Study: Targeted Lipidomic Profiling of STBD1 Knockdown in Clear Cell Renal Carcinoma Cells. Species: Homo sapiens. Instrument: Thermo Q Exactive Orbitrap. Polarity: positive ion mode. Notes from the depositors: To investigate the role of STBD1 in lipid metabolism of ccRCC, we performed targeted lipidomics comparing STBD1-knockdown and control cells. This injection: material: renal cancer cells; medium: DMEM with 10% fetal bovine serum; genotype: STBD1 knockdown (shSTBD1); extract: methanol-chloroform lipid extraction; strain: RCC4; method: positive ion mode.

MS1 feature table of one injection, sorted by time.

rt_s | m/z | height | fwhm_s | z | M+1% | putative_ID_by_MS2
102 | 330.336 | 2.6e7 | 10 | 1 | 22 | C20H44NO2+
105 | 342.373 | 1.0e6 | 11 | 1 | 25 |
105 | 444.405 | 8.8e5 | 11 | 1 | 28 |
107 | 400.378 | 4.6e6 | 11 | 1 | 26 |
107 | 496.340 | 2.1e6 | 11 | 1 | 26 | LPC 16:0, C24H50NO7P [M+H]+
107 | 286.310 | 1.3e6 | 10 | 1 | 23 | C18H40NO+
108 | 356.352 | 1.6e7 | 11 | 1 | 24 |
110 | 531.274 | 4.9e6 | 11 | 1 | 36 |
110 | 522.356 | 1.5e6 | 16 | 1 | 32 | LPC 18:1, C26H52NO7P [M+H]+
110 | 618.379 | 1.1e6 | 11 | 1 | 33 |
110 | 548.301 | 8.3e5 | 11 | 1 | 44 |
112 | 529.399 | 3.8e7 | 11 | 1 | 29 | C32H53N2O4+
112 | 551.381 | 7.6e6 | 9 | 1 | 28 |
112 | 528.393 | 2.3e6 | 11 | - | - |
112 | 567.356 | 1.8e6 | 9 | 1 | 26 |
112 | 632.395 | 9.2e5 | 11 | 1 | 46 |
113 | 346.332 | 9.4e5 | 10 | 1 | 24 |
116 | 487.353 | 2.9e6 | 10 | 1 | 26 |
116 | 465.453 | 1.1e6 | 13 | 1 | 32 |
118 | 637.306 | 4.3e6 | 13 | 1 | 37 |
118 | 654.332 | 3.5e6 | 13 | 1 | 38 |
118 | 659.288 | 1.4e6 | 11 | 1 | 37 |
118 | 738.426 | 9.3e5 | 11 | 1 | 42 |
118 | 675.262 | 8.2e5 | 11 | 1 | 36 |
139 | 402.394 | 1.4e6 | 11 | 1 | 26 |
143 | 358.368 | 7.0e6 | 11 | 1 | 24 |
151 | 524.372 | 1.5e6 | 12 | 1 | 28 | LPC 18:0, C26H54NO7P [M+H]+
162 | 270.316 | 9.3e5 | 12 | 1 | 19 | C18H40N+
172 | 408.309 | 2.7e6 | 10 | 1 | 25 |
172 | 250.178 | 9.6e5 | 11 | 1 | 13 |
174 | 228.196 | 1.6e6 | 11 | 1 | 14 | C13H26NO2+
175 | 424.283 | 8.9e5 | 11 | 1 | 23 |
190 | 228.196 | 1.1e6 | 11 | 1 | 14 | C13H26NO2+
190 | 408.309 | 9.2e5 | 11 | 1 | 25 |
192 | 413.324 | 2.0e6 | 11 | 1 | 24 |
254 | 716.401 | 1.1e6 | 15 | 1 | 52 |
260 | 413.266 | 7.7e6 | 13 | 1 | 28 |
260 | 391.284 | 1.4e6 | 11 | 1 | 25 |
260 | 429.240 | 8.4e5 | 13 | 1 | 29 |
266 | 456.441 | 2.0e6 | 11 | 1 | 30 |
288 | 621.311 | 6.3e6 | 13 | 1 | 33 |
288 | 643.293 | 3.9e6 | 13 | 1 | 36 |
288 | 638.337 | 2.5e6 | 13 | 1 | 37 |
288 | 659.266 | 9.0e5 | 13 | 1 | 37 |
289 | 722.431 | 4.6e6 | 13 | 1 | 43 |
289 | 708.415 | 1.8e6 | 13 | 1 | 44 |
298 | 473.318 | 1.1e6 | 12 | 1 | 31 |
333 | 338.342 | 3.7e6 | 8 | 1 | 24 |
353 | 484.473 | 2.3e6 | 10 | 1 | 34 |
391 | 670.468 | 1.2e7 | 6 | 1 | 43 | C40H64NO7+
391 | 653.441 | 6.7e6 | 6 | 1 | 42 |
391 | 740.546 | 3.5e6 | 6 | 1 | 51 |
391 | 754.561 | 2.9e6 | 6 | 1 | 53 |
391 | 726.530 | 1.2e6 | 6 | 1 | 45 |
391 | 711.494 | 1.2e6 | 8 | 1 | 17 |
391 | 698.502 | 1.1e6 | 6 | 1 | 45 |
391 | 697.478 | 9.8e5 | 6 | - | - |
391 | 712.516 | 7.9e5 | 6 | 1 | 51 |
410 | 675.544 | 1.3e6 | 11 | 1 | 40 | C37H75N2O6P [M+H]+
417 | 556.530 | 2.2e6 | 8 | 1 | 38 |
420 | 678.507 | 3.9e6 | 11 | 1 | 41 | C36H72NO8P [M+H]+
422 | 445.120 | 1.4e6 | 9 | 1 | 34 |
422 | 462.147 | 1.3e6 | 9 | 1 | 34 |
423 | 701.559 | 2.5e6 | 10 | 1 | 42 | C39H77N2O6P [M+H]+
433 | 704.522 | 3.2e6 | 14 | 1 | 41 | PC 30:1, C38H74NO8P [M+H]+
433 | 625.519 | 1.5e6 | 9 | 1 | 48 |
434 | 512.504 | 2.9e7 | 8 | 1 | 35 |
434 | 534.486 | 7.7e5 | 8 | 1 | 25 |
436 | 694.523 | 8.0e5 | 8 | 1 | 41 |
446 | 730.538 | 1.6e6 | 18 | 1 | 42 | C40H77NO8P+
449 | 689.560 | 9.0e5 | 10 | 1 | 41 |
452 | 570.548 | 9.9e5 | 7 | 1 | 39 |
460 | 780.554 | 3.5e6 | 11 | 1 | 51 | C44H78NO8P [M+H]+
463 | 698.499 | 7.8e6 | 8 | 1 | 45 | C42H68NO7+
463 | 681.472 | 3.6e6 | 8 | 1 | 45 |
463 | 768.578 | 2.4e6 | 8 | 1 | 48 |
463 | 782.593 | 2.0e6 | 6 | 1 | 54 |
463 | 739.526 | 1.1e6 | 8 | - | - |
463 | 754.562 | 9.8e5 | 8 | - | - |
465 | 755.559 | 8.7e5 | 8 | - | - |
465 | 725.510 | 8.5e5 | 8 | - | - |
468 | 339.289 | 1.9e6 | 16 | 1 | 24 | C21H39O3+
470 | 1046.660 | 2.2e6 | 8 | 1 | 57 |
470 | 1024.678 | 1.3e6 | 7 | 1 | 56 |
470 | 778.536 | 8.3e5 | 13 | 1 | 44 | C42H78NO8P [M+Na]+
471 | 715.582 | 1.0e6 | 8 | 1 | 35 |
473 | 570.547 | 1.1e7 | 8 | 1 | 38 |
473 | 759.588 | 2.0e6 | 8 | 1 | 43 |
473 | 764.544 | 1.9e6 | 8 | 1 | 40 |
473 | 742.561 | 1.8e6 | 8 | 1 | 41 |
473 | 718.538 | 1.7e6 | 16 | 1 | 39 |
473 | 569.541 | 7.7e5 | 8 | - | - |
473 | 786.526 | 7.6e5 | 8 | 1 | 47 |
475 | 708.538 | 1.8e6 | 7 | 1 | 43 |
484 | 725.556 | 2.5e7 | 8 | 1 | 40 |
484 | 828.551 | 3.0e6 | 8 | 1 | 44 | C46H80NO8P [M+Na]+
484 | 764.522 | 2.4e6 | 12 | 1 | 48 | C43H75NO8P+
484 | 1587.175 | 1.0e6 | 6 | - | - |
486 | 806.569 | 2.6e7 | 9 | 1 | 53 | C46H81NO8P+
486 | 862.625 | 1.4e7 | 6 | 1 | 53 |
486 | 577.519 | 7.5e6 | 6 | 1 | 41 | C37H69O4+
486 | 884.607 | 3.8e6 | 8 | 1 | 48 |
486 | 844.614 | 3.2e6 | 6 | 1 | 43 |
486 | 744.553 | 3.0e6 | 12 | 1 | 45 | C41H78NO8P [M+H]+
486 | 854.571 | 2.2e6 | 11 | 1 | 53 |
486 | 520.509 | 2.1e6 | 8 | 1 | 38 |
486 | 538.519 | 1.1e6 | 6 | 1 | 27 | Cer 34:1;O2, C34H67NO3 [M+H]+
486 | 741.528 | 1.0e6 | 11 | 1 | 48 |
486 | 793.544 | 9.9e5 | 8 | - | - |
487 | 703.575 | 1.9e8 | 9 | 1 | 44 |
487 | 756.554 | 4.2e6 | 11 | 1 | 42 |
487 | 702.574 | 1.0e6 | 8 | - | - |
489 | 764.558 | 3.3e6 | 9 | 1 | 52 | PC O-36:6, C44H78NO7P [M+H]+
489 | 859.531 | 1.1e6 | 10 | 1 | 37 |
490 | 832.585 | 2.6e7 | 9 | 1 | 50 | C48H82NO8P [M+H]+
490 | 782.569 | 8.6e6 | 14 | 1 | 46 |
490 | 836.543 | 6.0e6 | 9 | 1 | 58 | PS 40:6, C46H78NO10P [M+H]+
490 | 770.569 | 4.4e6 | 9 | 1 | 52 | C43H80NO8P [M+H]+
490 | 718.537 | 1.6e6 | 12 | - | - |
490 | 740.523 | 1.3e6 | 9 | - | - | C41H75NO8P+
490 | 885.546 | 1.2e6 | 6 | 1 | 47 |
492 | 706.538 | 1.3e8 | 9 | 1 | 42 | C38H77NO8P+
492 | 728.520 | 7.1e6 | 10 | 1 | 43 |
492 | 794.570 | 9.6e5 | 12 | 1 | 57 | C45H80NO8P [M+H]+
494 | 738.646 | 1.4e8 | 7 | 1 | 45 |
494 | 627.535 | 3.0e7 | 6 | 1 | 49 |
494 | 603.535 | 1.0e7 | 7 | 1 | 48 | C39H71O4+
494 | 887.564 | 9.4e6 | 6 | 1 | 51 |
494 | 904.591 | 9.2e6 | 6 | 1 | 54 |
494 | 737.640 | 6.1e6 | 7 | - | - |
494 | 863.564 | 2.6e6 | 7 | 1 | 51 |
494 | 880.591 | 2.3e6 | 7 | 1 | 49 |
494 | 909.546 | 1.8e6 | 6 | 1 | 47 |
494 | 369.351 | 1.2e6 | 9 | 1 | 37 |
494 | 790.574 | 9.9e5 | 7 | 1 | 46 | C46H81NO7P+
494 | 341.305 | 8.7e5 | 6 | - | - |
494 | 1413.074 | 8.1e5 | 6 | - | - |
495 | 760.628 | 1.0e7 | 9 | 1 | 42 |
495 | 653.550 | 3.2e6 | 6 | 1 | 46 | C43H73O4+
495 | 729.590 | 1.8e6 | 9 | 1 | 45 | C41H82N2O6P+
495 | 930.607 | 1.3e6 | 6 | 1 | 40 | PI 40:5, C49H85O13P [M+NH4]+
495 | 913.580 | 1.2e6 | 4 | 1 | 31 | C49H85O13P [M+H]+
495 | 1026.693 | 1.1e6 | 4 | - | - |
495 | 499.521 | 8.6e5 | 6 | 1 | 50 |
499 | 584.561 | 1.9e6 | 9 | 1 | 45 |
499 | 492.477 | 1.4e6 | 6 | 1 | 38 | Cer 32:1;O2, C32H63NO3 [M+H-H2O]+
499 | 532.470 | 8.8e5 | 6 | 1 | 47 |
499 | 788.556 | 8.7e5 | 6 | 1 | 57 |
501 | 732.554 | 9.2e7 | 18 | 1 | 45 |
501 | 536.165 | 1.7e7 | 8 | 1 | 50 |
501 | 754.535 | 1.5e7 | 12 | 1 | 42 |
501 | 766.574 | 5.4e6 | 11 | 1 | 51 | PC O-36:5, C44H80NO7P [M+H]+
501 | 822.523 | 1.3e6 | 9 | 1 | 45 |
501 | 770.510 | 1.1e6 | 12 | 1 | 57 |
501 | 1464.100 | 8.1e5 | 9 | 1 | 76 |
503 | 764.522 | 1.9e6 | 8 | 1 | 42 | C43H75NO8P+
503 | 762.528 | 1.5e6 | 11 | 1 | 42 |
504 | 782.569 | 1.9e7 | 9 | 1 | 49 |
504 | 804.552 | 2.7e6 | 8 | 1 | 46 |
506 | 722.512 | 1.1e7 | 8 | 1 | 42 |
506 | 792.590 | 2.3e6 | 11 | 1 | 46 | PC O-38:6, C46H82NO7P [M+H]+
506 | 577.519 | 2.3e6 | 9 | 1 | 35 | C37H69O4+
507 | 790.538 | 2.7e6 | 9 | 1 | 47 |
507 | 788.544 | 1.3e6 | 20 | - | - |
507 | 744.494 | 9.4e5 | 9 | 1 | 55 |
509 | 830.567 | 2.7e6 | 12 | 1 | 48 |
510 | 808.585 | 2.1e7 | 11 | 1 | 53 |
510 | 722.554 | 1.8e7 | 7 | 1 | 48 |
510 | 700.572 | 1.6e7 | 7 | 1 | 45 | HexCer 34:1;O2, C40H77NO8 [M+H]+
510 | 520.509 | 3.0e6 | 7 | 1 | 37 | Cer 34:1;O2, C34H67NO3 [M+H-H2O]+
510 | 518.493 | 1.8e6 | 6 | 1 | 34 |
510 | 1454.104 | 1.3e6 | 7 | 1 | 113 |
510 | 536.504 | 1.1e6 | 6 | 1 | 38 |
510 | 838.559 | 8.6e5 | 10 | 1 | 69 |
512 | 682.561 | 9.9e6 | 7 | 1 | 47 |
512 | 1422.120 | 3.0e6 | 6 | 1 | 96 |
512 | 748.527 | 2.2e6 | 9 | 1 | 63 |
512 | 538.520 | 1.7e6 | 7 | 1 | 37 | Cer 34:1;O2, C34H67NO3 [M+H]+
512 | 1480.120 | 1.6e6 | 9 | 1 | 87 |
512 | 1427.139 | 1.4e6 | 6 | 1 | 81 |
512 | 864.641 | 1.2e6 | 6 | 1 | 39 |
512 | 738.528 | 9.3e5 | 7 | 1 | 44 |
513 | 705.590 | 3.0e7 | 9 | 1 | 43 | C39H82N2O6P+
513 | 834.601 | 6.1e6 | 9 | 1 | 56 | C48H84NO8P [M+H]+
513 | 727.572 | 5.9e6 | 9 | 1 | 46 |
513 | 856.583 | 8.4e5 | 12 | 1 | 56 |
513 | 742.574 | 7.4e5 | 10 | 1 | 48 | C42H80NO7P [M+H]+
515 | 758.569 | 6.6e7 | 18 | 1 | 46 | C42H81NO8P+
515 | 790.575 | 2.1e6 | 11 | 1 | 44 | PC O-38:7, C46H80NO7P [M+H]+
516 | 780.551 | 1.0e7 | 18 | 1 | 46 | C42H80NO8P [M+Na]+
516 | 848.539 | 8.4e5 | 11 | 1 | 48 |
518 | 724.527 | 1.3e6 | 9 | 1 | 45 |
518 | 690.507 | 1.2e6 | 9 | 1 | 48 |
519 | 540.535 | 2.5e7 | 9 | 1 | 37 |
521 | 629.550 | 3.0e6 | 8 | 1 | 43 |
521 | 740.523 | 1.8e6 | 8 | 1 | 46 |
521 | 889.580 | 8.3e5 | 8 | 1 | 58 |
521 | 906.606 | 8.3e5 | 8 | 1 | 52 |
522 | 784.585 | 3.7e7 | 18 | 1 | 50 |
522 | 806.567 | 7.7e6 | 11 | 1 | 49 |
522 | 717.590 | 8.9e5 | 8 | 1 | 47 | C40H81N2O6P [M+H]+
524 | 716.523 | 3.3e6 | 14 | 1 | 44 | C39H75NO8P+
524 | 605.316 | 1.3e6 | 6 | 1 | 33 |
525 | 766.538 | 5.1e6 | 9 | 1 | 47 | C43H77NO8P+
527 | 792.590 | 6.2e6 | 11 | 1 | 50 | PC O-38:6, C46H82NO7P [M+H]+
527 | 690.543 | 2.8e6 | 12 | 1 | 41 | C38H77NO7P+
527 | 814.572 | 1.3e6 | 8 | 1 | 48 |
529 | 720.554 | 5.1e6 | 11 | 1 | 43 | C39H79NO8P+
530 | 843.583 | 1.0e6 | 18 | 1 | 53 |
530 | 792.555 | 1.0e6 | 11 | 1 | 67 | C45H79NO8P+
531 | 1506.220 | 9.7e6 | 7 | 1 | 81 |
531 | 818.605 | 2.3e6 | 10 | 1 | 66 |
531 | 1528.202 | 1.8e6 | 7 | 1 | 107 |
531 | 1505.216 | 1.1e6 | 7 | - | - |
531 | 1537.194 | 9.0e5 | 7 | 1 | 115 |
531 | 1151.898 | 8.4e5 | 7 | 2 | 132 |
533 | 753.613 | 3.9e8 | 9 | 1 | 45 |
533 | 513.537 | 6.8e7 | 7 | 1 | 34 |
533 | 531.548 | 4.2e7 | 7 | 1 | 34 |
533 | 752.607 | 2.4e7 | 9 | - | - |
533 | 775.595 | 2.4e7 | 12 | 1 | 45 |
533 | 748.528 | 1.9e7 | 6 | 1 | 46 |
533 | 1194.818 | 7.6e6 | 6 | 1 | 84 |
533 | 716.559 | 2.1e6 | 16 | 1 | 53 | C40H78NO7P [M+H]+
533 | 1306.137 | 1.7e6 | 7 | 1 | 84 |
533 | 1501.125 | 1.4e6 | 6 | 1 | 110 |
533 | 1499.179 | 1.0e6 | 7 | 1 | 101 |
533 | 1199.772 | 9.3e5 | 6 | 1 | 81 |
533 | 751.601 | 9.2e5 | 7 | - | - |
534 | 746.570 | 2.9e7 | 10 | 1 | 42 | C41H80NO8P [M+H]+
534 | 553.530 | 1.4e7 | 7 | 1 | 36 |
534 | 1084.070 | 6.5e6 | 6 | 1 | 75 |
534 | 512.531 | 4.7e6 | 6 | - | - |
534 | 766.574 | 3.0e6 | 9 | 1 | 51 | PC O-36:5, C44H80NO7P [M+H]+
534 | 530.542 | 2.3e6 | 6 | - | - |
534 | 495.527 | 1.5e6 | 7 | 1 | 32 |
534 | 271.312 | 1.5e6 | 7 | 1 | 25 |
534 | 814.560 | 1.2e6 | 10 | - | - |
534 | 552.523 | 1.2e6 | 6 | - | - |
534 | 770.511 | 8.2e5 | 9 | 1 | 61 |
534 | 860.617 | 7.6e5 | 12 | 1 | 52 |
534 | 632.669 | 7.4e5 | 7 | - | - |
536 | 692.559 | 1.2e7 | 12 | 1 | 42 | C38H79NO7P+
536 | 702.588 | 5.6e6 | 7 | 1 | 38 |
536 | 540.535 | 1.8e6 | 7 | 1 | 38 |
537 | 724.570 | 4.6e6 | 6 | 1 | 42 |
537 | 774.543 | 3.3e6 | 7 | 1 | 47 | C45H77NO7P+
537 | 768.551 | 2.8e6 | 15 | 1 | 42 |
537 | 714.541 | 1.1e6 | 14 | 1 | 50 |
537 | 1477.179 | 1.0e6 | 6 | 1 | 90 |
539 | 810.601 | 1.1e7 | 12 | 1 | 51 | C46H84NO8P [M+H]+
539 | 742.538 | 3.5e6 | 9 | 1 | 48 |
540 | 832.583 | 1.6e6 | 15 | 1 | 43 | C46H84NO8P [M+Na]+
540 | 629.550 | 1.4e6 | 6 | 1 | 44 |
542 | 772.585 | 1.4e7 | 14 | 1 | 48 | C43H82NO8P [M+H]+
543 | 766.538 | 5.0e6 | 8 | 1 | 46 | C43H77NO8P+
543 | 794.567 | 2.5e6 | 14 | 1 | 48 | C43H82NNaO8P+
546 | 736.570 | 9.9e5 | 8 | 1 | 38 |
548 | 768.590 | 9.3e6 | 12 | 1 | 46 | PC O-36:4, C44H82NO7P [M+H]+
548 | 740.556 | 2.3e6 | 17 | 1 | 43 |
548 | 790.572 | 2.3e6 | 9 | 1 | 54 |
550 | 711.567 | 3.6e6 | 8 | 1 | 40 |
550 | 816.588 | 1.4e6 | 13 | 1 | 52 |
550 | 742.574 | 1.4e6 | 14 | 1 | 49 |
553 | 724.528 | 1.8e7 | 8 | 1 | 45 |
553 | 718.575 | 1.4e7 | 17 | 1 | 43 | C40H80NO7P [M+H]+
553 | 794.605 | 8.5e6 | 11 | 1 | 53 | C46H84NO7P [M+H]+
553 | 605.551 | 7.0e6 | 8 | 1 | 44 | C39H73O4+
553 | 865.580 | 1.6e6 | 8 | 1 | 44 |
553 | 674.512 | 1.1e6 | 9 | 1 | 39 |
553 | 882.606 | 1.1e6 | 9 | 1 | 60 |
553 | 887.562 | 1.0e6 | 9 | 1 | 52 |
554 | 834.601 | 9.1e6 | 8 | 1 | 50 | C48H84NO8P [M+H]+
554 | 798.601 | 2.4e6 | 11 | 1 | 52 | C45H85NO8P+
554 | 746.510 | 2.1e6 | 8 | 1 | 55 | C41H74NNaO7P+
554 | 820.621 | 1.7e6 | 9 | 1 | 54 | C48H86NO7P [M+H]+
554 | 856.583 | 1.2e6 | 9 | 1 | 50 |
556 | 750.543 | 9.8e6 | 9 | 1 | 47 |
556 | 860.616 | 1.0e6 | 11 | 1 | 48 |
557 | 772.527 | 1.5e6 | 11 | 1 | 46 |
559 | 766.572 | 1.7e6 | 8 | 1 | 53 |
559 | 730.539 | 1.0e6 | 9 | 1 | 48 |
561 | 744.590 | 9.1e6 | 12 | 1 | 46 |
561 | 836.616 | 7.9e6 | 11 | 1 | 49 |
561 | 731.606 | 3.4e6 | 9 | 1 | 46 | SM 36:1;O2, C41H83N2O6P [M+H]+
561 | 858.598 | 1.2e6 | 8 | 1 | 58 |
561 | 776.559 | 1.1e6 | 11 | 1 | 49 |
562 | 756.552 | 7.8e6 | 8 | 1 | 45 |
562 | 631.566 | 1.2e6 | 11 | 1 | 44 | C41H76O5 [M+H-H2O]+
564 | 734.570 | 6.4e7 | 9 | 1 | 45 |
565 | 782.567 | 1.4e7 | 20 | 1 | 48 | C42H82NNaO8P+
565 | 726.543 | 3.3e6 | 9 | 1 | 52 |
565 | 850.555 | 8.8e5 | 8 | 1 | 44 |
565 | 798.540 | 8.3e5 | 24 | 1 | 59 |
565 | 1162.356 | 7.8e5 | 9 | 2 | 93 |
567 | 862.633 | 6.7e6 | 9 | 1 | 57 | C50H88NO8P [M+H]+
567 | 1494.148 | 3.1e6 | 9 | 1 | 88 |
567 | 1542.147 | 2.3e6 | 9 | 1 | 101 |
567 | 730.574 | 7.8e5 | 11 | 1 | 38 | C41H81NO7P+
568 | 760.585 | 6.0e8 | 11 | 1 | 47 | C42H82NO8P [M+H]+
568 | 1520.164 | 2.9e7 | 7 | 1 | 93 |
568 | 790.559 | 1.5e7 | 11 | 1 | 46 |
568 | 610.184 | 1.3e7 | 6 | 1 | 54 |
568 | 752.559 | 3.7e6 | 9 | 1 | 39 | C41H80NNaO7P+
568 | 700.529 | 2.3e6 | 9 | 1 | 43 |
568 | 1550.132 | 8.0e5 | 4 | 1 | 122 |
570 | 605.550 | 3.1e6 | 10 | 1 | 48 | C39H73O4+
571 | 706.574 | 1.7e6 | 10 | 1 | 54 |
573 | 520.509 | 2.2e7 | 7 | 1 | 37 | Cer 34:1;O2, C34H67NO3 [M+H-H2O]+
573 | 810.600 | 1.4e7 | 9 | 1 | 51 | C46H84NO8P [M+H]+
573 | 538.520 | 1.2e7 | 7 | 1 | 35 | Cer 34:1;O2, C34H67NO3 [M+H]+
573 | 1546.180 | 1.1e7 | 10 | 1 | 88 |
573 | 786.541 | 1.6e6 | 11 | - | - |
573 | 786.676 | 1.5e6 | 11 | 1 | 53 |
573 | 494.566 | 7.5e5 | 6 | - | - |
574 | 786.601 | 2.5e8 | 11 | 1 | 49 | C44H85NO8P+
574 | 1572.196 | 4.4e6 | 9 | 1 | 87 |
574 | 794.630 | 3.6e6 | 9 | 1 | 57 |
574 | 538.592 | 2.4e6 | 6 | 1 | 34 |
574 | 1568.161 | 1.7e6 | 11 | 1 | 98 |
574 | 560.501 | 1.2e6 | 7 | 1 | 45 |
577 | 750.543 | 6.5e6 | 9 | 1 | 52 |
577 | 770.606 | 4.2e6 | 14 | 1 | 54 |
577 | 1594.179 | 8.7e5 | 9 | 1 | 79 |
579 | 808.583 | 1.2e7 | 18 | 1 | 48 |
579 | 692.523 | 8.7e5 | 8 | 1 | 43 |
580 | 732.590 | 2.7e6 | 17 | 1 | 48 | C41H82NO7P [M+H]+
580 | 612.592 | 1.1e6 | 6 | 1 | 41 |
583 | 728.603 | 1.5e6 | 6 | 1 | 49 | HexCer 36:1;O2, C42H81NO8 [M+H]+
583 | 710.592 | 7.6e5 | 8 | 1 | 51 |
585 | 748.586 | 2.5e6 | 26 | 1 | 49 | C41H82NO8P [M+H]+
585 | 726.543 | 2.4e6 | 9 | 1 | 44 |
585 | 818.606 | 9.7e5 | 12 | 1 | 58 |
586 | 718.538 | 1.7e7 | 8 | 1 | 44 |
586 | 733.622 | 1.9e6 | 11 | 1 | 45 | SM 36:0;O2, C41H85N2O6P [M+H]+
586 | 740.520 | 1.2e6 | 9 | 1 | 43 | C39H76NO8P [M+Na]+
586 | 577.518 | 1.2e6 | 8 | 1 | 34 | C37H69O4+
588 | 812.616 | 9.8e6 | 14 | 1 | 50 | C46H87NO8P+
588 | 1466.910 | 1.1e6 | 6 | 1 | 79 |
588 | 1488.893 | 8.6e5 | 8 | 1 | 88 |
589 | 768.554 | 1.6e7 | 8 | 1 | 44 |
589 | 790.532 | 9.3e5 | 6 | 1 | 52 |
591 | 663.454 | 6.3e7 | 8 | 1 | 45 |
591 | 764.574 | 4.2e7 | 8 | 1 | 54 |
591 | 750.559 | 2.0e7 | 8 | 1 | 50 |
591 | 680.481 | 8.3e6 | 8 | 1 | 45 |
591 | 708.515 | 4.4e6 | 8 | 1 | 45 |
591 | 685.436 | 4.0e6 | 8 | 1 | 50 |
591 | 736.543 | 3.9e6 | 8 | 1 | 45 |
591 | 722.528 | 3.7e6 | 8 | 1 | 50 |
591 | 707.492 | 3.3e6 | 8 | - | - |
591 | 694.496 | 1.9e6 | 8 | 1 | 49 |
591 | 1342.929 | 1.7e6 | 6 | 1 | 89 |
591 | 1512.096 | 8.6e5 | 8 | 1 | 92 |
591 | 721.508 | 7.6e5 | 8 | - | - |
592 | 744.554 | 3.7e7 | 9 | 1 | 46 |
592 | 794.570 | 3.6e6 | 8 | 1 | 50 | C45H81NO8P+
592 | 766.536 | 2.8e6 | 11 | 1 | 51 |
592 | 603.534 | 1.9e6 | 9 | 1 | 43 | C39H71O4+
592 | 400.397 | 9.8e5 | 11 | 2 | 61 |
592 | 1488.101 | 9.7e5 | 8 | 1 | 100 |
594 | 562.455 | 1.3e6 | 8 | 2 | 49 |
594 | 1263.832 | 8.5e5 | 8 | 1 | 78 |
597 | 820.621 | 2.9e6 | 14 | 1 | 52 | PC O-40:6, C48H86NO7P [M+H]+
599 | 540.536 | 7.4e6 | 6 | 1 | 38 |
599 | 718.575 | 6.2e6 | 14 | 1 | 43 | C40H80NO7P [M+H]+
599 | 562.518 | 5.4e6 | 6 | 1 | 36 |
599 | 740.557 | 1.6e6 | 11 | 1 | 47 |
599 | 842.603 | 8.3e5 | 9 | 1 | 51 |
600 | 785.772 | 1.1e6 | 9 | 1 | 52 |
601 | 568.567 | 1.3e7 | 6 | 1 | 42 |
603 | 744.590 | 1.1e7 | 12 | 1 | 46 |
603 | 776.559 | 8.1e6 | 9 | 1 | 53 | C45H79NO7P+
603 | 766.573 | 2.1e6 | 14 | 1 | 49 |
603 | 834.599 | 1.8e6 | 14 | 1 | 49 |
603 | 798.541 | 1.5e6 | 9 | 1 | 47 | C45H78NNaO7P+
605 | 774.601 | 1.6e7 | 12 | 1 | 50 |
605 | 732.746 | 5.3e6 | 9 | 1 | 51 |
605 | 796.583 | 3.2e6 | 15 | 1 | 47 |
605 | 838.632 | 1.5e6 | 17 | 1 | 52 |
605 | 726.543 | 8.1e5 | 9 | 1 | 44 |
608 | 800.617 | 7.0e6 | 14 | 1 | 53 | C45H86NO8P [M+H]+
608 | 770.604 | 2.3e6 | 25 | 1 | 51 |
608 | 822.598 | 1.4e6 | 14 | 1 | 56 | C45H86NNaO8P+
608 | 752.601 | 1.1e6 | 8 | - | - |
611 | 720.591 | 2.1e7 | 14 | 1 | 46 | C40H83NO7P+
611 | 742.573 | 4.2e6 | 12 | 1 | 45 |
611 | 633.582 | 8.0e5 | 8 | 1 | 43 | C41H78O5 [M+H-H2O]+
614 | 594.583 | 1.7e6 | 8 | 1 | 43 |
615 | 746.606 | 4.8e7 | 17 | 1 | 46 |
615 | 768.588 | 9.5e6 | 14 | 1 | 46 |
618 | 794.604 | 2.2e6 | 22 | 1 | 52 | C46H84NO7P [M+H]+
618 | 818.599 | 8.6e5 | 29 | 1 | 55 |
620 | 772.621 | 1.1e7 | 19 | 1 | 47 | C44H87NO7P+
620 | 796.621 | 4.3e6 | 12 | 1 | 48 |
620 | 770.569 | 2.2e6 | 9 | 1 | 52 |
622 | 724.525 | 2.4e6 | 9 | 1 | 39 |
622 | 822.637 | 2.3e6 | 12 | 1 | 52 | C48H88NO7P [M+H]+
622 | 732.554 | 2.2e6 | 9 | 1 | 44 | C40H79NO8P+
623 | 702.543 | 1.7e7 | 9 | 1 | 45 |
